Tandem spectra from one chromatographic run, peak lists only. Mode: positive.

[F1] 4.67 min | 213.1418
m/e  I
92.952  115
114.948  465
116.923  253
130.965  178
131.945  174
132.958  1000
137.095  157
139.012  119
142.952  773
150.970  344

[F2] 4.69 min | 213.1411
m/e  I
60.022  122
90.947  299
114.947  277
130.961  217
131.954  175
132.957  1000
142.953  801
149.959  131
150.969  347
211.098  175

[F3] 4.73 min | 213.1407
m/e  I
105.070  176
114.948  287
131.951  226
132.958  1000
142.955  540
149.962  174
150.968  443
155.980  169
173.962  251
191.982  172

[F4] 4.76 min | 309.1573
m/e  I
97.098  185
171.116  295
195.061  510
198.827  192
203.102  252
204.101  242
210.091  328
211.094  202
251.128  368
253.104  1000

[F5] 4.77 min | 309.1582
m/e  I
124.050  122
153.051  81
181.087  104
195.061  284
203.105  91
210.088  391
211.099  143
251.126  143
253.106  1000
255.107  84

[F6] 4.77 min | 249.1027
m/e  I
111.084  152
123.078  207
138.136  147
148.967  165
167.918  194
181.881  165
186.925  189
191.141  227
203.105  1000
232.102  171

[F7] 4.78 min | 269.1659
m/e  I
91.051  283
111.042  272
111.079  915
113.058  283
121.104  293
151.108  325
153.091  1000
167.111  261
175.120  296
185.927  376

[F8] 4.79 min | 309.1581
m/e  I
113.120  342
145.081  358
153.047  426
195.070  727
210.084  589
210.108  426
245.107  295
249.111  421
251.159  337
253.106  1000

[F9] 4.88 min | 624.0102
m/e  I
475.986  35
477.987  54
540.008  113
558.016  38
622.028  1000

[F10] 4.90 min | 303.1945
m/e  I
100.971  191
111.046  206
133.063  182
161.104  243
180.021  185
191.025  203
192.025  351
193.084  178
221.066  182
243.184  1000

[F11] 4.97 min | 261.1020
m/e  I
98.974  1000
121.108  161
132.067  172
158.014  243
158.993  288
182.015  167
185.127  161
189.060  189
243.186  229
245.920  169

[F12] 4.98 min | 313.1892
m/e  I
98.974  768
152.869  566
174.055  525
186.985  869
212.996  525
213.161  667
215.017  545
215.038  1000
233.054  555
271.151  939

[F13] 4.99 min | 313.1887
m/e  I
98.975  602
123.088  561
132.966  622
136.930  551
150.069  571
193.048  551
197.053  591
230.997  602
241.107  663
271.154  1000

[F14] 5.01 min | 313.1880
m/e  I
100.048  686
119.020  638
119.090  711
145.101  602
176.985  686
194.050  638
227.940  686
251.083  626
268.928  699
271.153  1000

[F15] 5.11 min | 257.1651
m/e  I
98.977  384
111.985  215
114.949  380
116.922  215
131.950  189
132.958  1000
150.969  296
168.981  189
173.960  185
191.970  193

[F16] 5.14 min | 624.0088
m/e  I
477.989  54
540.007  144
541.013  34
558.012  31
622.029  1000

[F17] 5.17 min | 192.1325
m/e  I
91.053  250
100.077  90
106.066  114
112.000  105
119.048  1000
120.050  112
132.960  158
150.096  121
150.971  150
192.134  140

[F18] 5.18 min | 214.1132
m/e  I
114.947  448
116.927  145
130.961  203
132.957  1000
133.960  295
142.952  490
149.959  202
150.972  293
158.943  107
191.971  141

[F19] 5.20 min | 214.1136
m/e  I
90.947  146
112.951  135
114.944  161
131.952  329
132.957  1000
142.953  391
150.969  239
171.960  108
191.968  133
212.114  99

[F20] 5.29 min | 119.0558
m/e  I
47.628  79
53.431  138
92.050  138
105.050  138
117.453  102
119.058  1000

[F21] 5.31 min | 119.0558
m/e  I
92.051  1000
92.066  984
98.971  625

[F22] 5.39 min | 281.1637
m/e  I
63.897  84
98.978  93
100.989  84
135.119  120
149.955  84
156.890  95
171.063  1000
172.065  97
201.082  131
225.739  81

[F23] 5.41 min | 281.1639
m/e  I
107.950  134
156.887  164
165.053  132
171.063  1000
173.126  127
174.897  181
183.072  254
200.054  152
219.094  200
243.217  130

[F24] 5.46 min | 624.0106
m/e  I
477.992  43
540.003  118
558.017  51
622.027  1000

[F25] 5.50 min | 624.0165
m/e  I
475.994  33
477.988  44
540.006  106
558.026  34
622.027  1000

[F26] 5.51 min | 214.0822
m/e  I
90.946  149
114.945  415
131.952  180
132.958  1000
133.963  176
142.953  779
143.947  131
150.970  209
158.940  194
173.958  180

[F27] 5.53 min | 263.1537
m/e  I
118.078  855
129.051  942
132.009  899
132.975  899
165.021  899
192.091  885
199.009  956
208.125  841
237.109  1000
244.295  841

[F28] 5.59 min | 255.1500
m/e  I
114.948  270
130.966  245
131.949  375
132.957  1000
142.956  237
149.968  259
150.970  388
173.960  358
191.969  342
255.153  510

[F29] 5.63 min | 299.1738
m/e  I
116.073  1000
130.957  697
156.073  606
171.075  657
177.128  566
183.984  555
216.939  677
240.996  616
242.127  555
263.152  576

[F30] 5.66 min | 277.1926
m/e  I
139.082  145
158.930  123
171.136  1000
172.130  140
175.007  130
193.021  219
197.908  125
198.919  130
219.096  171
265.107  135

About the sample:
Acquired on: impact
Sample: extract: aerosol headspace collection; method: injection 10 uL; material: sea spray aerosol
Title: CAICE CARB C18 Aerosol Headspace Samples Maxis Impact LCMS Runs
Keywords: CAICE
